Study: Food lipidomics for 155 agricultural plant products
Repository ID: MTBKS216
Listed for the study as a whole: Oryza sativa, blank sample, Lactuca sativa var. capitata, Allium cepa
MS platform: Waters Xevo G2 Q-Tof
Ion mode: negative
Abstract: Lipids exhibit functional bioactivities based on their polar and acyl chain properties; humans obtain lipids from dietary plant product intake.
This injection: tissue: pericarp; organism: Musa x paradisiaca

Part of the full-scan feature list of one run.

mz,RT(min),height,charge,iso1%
127.053,11.05,1.8e2,-,-
320.713,11.05,4.8e2,-,-
137.031,11.05,2.8e2,-,-
197.806,11.06,5.0e2,-,-
146.961,11.07,6.1e2,-,-
691.425,11.07,2.7e2,-,-
159.980,11.07,2.2e2,-,-
485.281,11.07,1.9e2,-,-
127.048,11.07,6.1e2,-,-
255.829,11.07,2.0e2,-,-
121.039,11.08,2.4e2,-,-
124.053,11.08,1.8e2,-,-
162.893,11.08,2.0e2,-,-
199.805,11.09,3.0e2,-,-
158.977,11.10,7.2e2,-,-
187.940,11.10,3.3e2,-,-
697.463,11.10,2.3e2,-,-
121.033,11.10,2.8e2,-,-
299.200,11.11,6.9e2,-,-
693.447,11.11,4.7e2,1,22
195.812,11.11,4.2e2,-,-
164.894,11.11,3.5e2,-,-
673.479,11.11,3.4e2,-,-
671.459,11.11,7.8e2,-,-
142.882,11.11,4.5e2,-,-
231.932,11.12,2.6e2,-,-
130.039,11.12,1.8e2,-,-
695.464,11.12,5.8e2,-,-
288.752,11.12,2.4e2,-,-
299.205,11.13,5.5e2,-,-
221.845,11.13,3.3e2,-,-
123.055,11.13,3.2e2,-,-
106.044,11.13,1.9e2,-,-
669.453,11.14,5.8e2,-,-
199.803,11.14,3.2e2,-,-
344.181,11.14,1.9e2,-,-
970.869,11.14,1.8e2,-,-
672.466,11.14,6.6e2,-,-
146.967,11.15,4.2e2,-,-
695.470,11.15,3.3e2,-,-
157.933,11.15,3.2e2,-,-
182.835,11.15,2.8e2,-,-
908.892,11.16,7.9e2,-,-
174.956,11.17,2.4e2,-,-
137.033,11.17,1.8e2,-,-
219.847,11.18,5.9e2,-,-
909.887,11.18,4.6e2,-,-
187.939,11.18,3.0e2,-,-
485.283,11.18,3.0e2,-,-
146.035,11.19,2.5e2,-,-
146.963,11.20,5.3e2,-,-
134.894,11.20,1.9e2,-,-
257.817,11.20,2.3e2,-,-
322.717,11.21,4.1e2,-,-
199.809,11.21,2.2e2,-,-
672.469,11.22,5.0e2,-,-
432.633,11.22,1.9e2,-,-
182.835,11.23,2.7e2,-,-
909.894,11.23,2.2e2,-,-
318.725,11.23,1.8e2,-,-
221.840,11.23,2.7e2,-,-
127.054,11.24,3.2e2,-,-
142.885,11.24,5.4e2,-,-
696.473,11.24,3.9e2,-,-
492.109,11.24,2.2e2,-,-
197.807,11.24,7.1e2,-,-
121.044,11.25,1.9e2,-,-
695.454,11.25,4.4e2,-,-
142.880,11.26,4.2e2,-,-
320.716,11.26,4.1e2,-,-
195.811,11.26,5.6e2,-,-
146.967,11.26,5.4e2,-,-
320.722,11.26,4.6e2,-,-
322.715,11.26,4.5e2,-,-
318.719,11.26,2.5e2,-,-
146.876,11.26,2.4e2,-,-
695.474,11.27,3.5e2,-,-
672.456,11.27,2.6e2,-,-
162.842,11.28,2.9e2,-,-
162.891,11.29,2.2e2,-,-
138.019,11.29,3.2e2,-,-
107.024,11.29,2.2e2,-,-
142.884,11.29,5.6e2,-,-
907.890,11.29,3.6e2,-,-
144.923,11.30,2.7e2,-,-
199.804,11.30,2.6e2,-,-
158.036,11.31,4.2e2,-,-
324.712,11.31,3.3e2,-,-
159.977,11.31,1.8e2,-,-
695.457,11.31,4.9e2,-,-
130.041,11.32,4.3e2,-,-
696.476,11.33,1.9e2,-,-
106.043,11.33,1.8e2,-,-
166.060,11.33,1.8e2,-,-
300.204,11.34,3.5e2,-,-
695.448,11.34,2.5e2,-,-
485.293,11.34,2.2e2,-,-
121.040,11.35,3.5e2,-,-
671.471,11.35,6.4e2,-,-
324.715,11.35,2.6e2,-,-
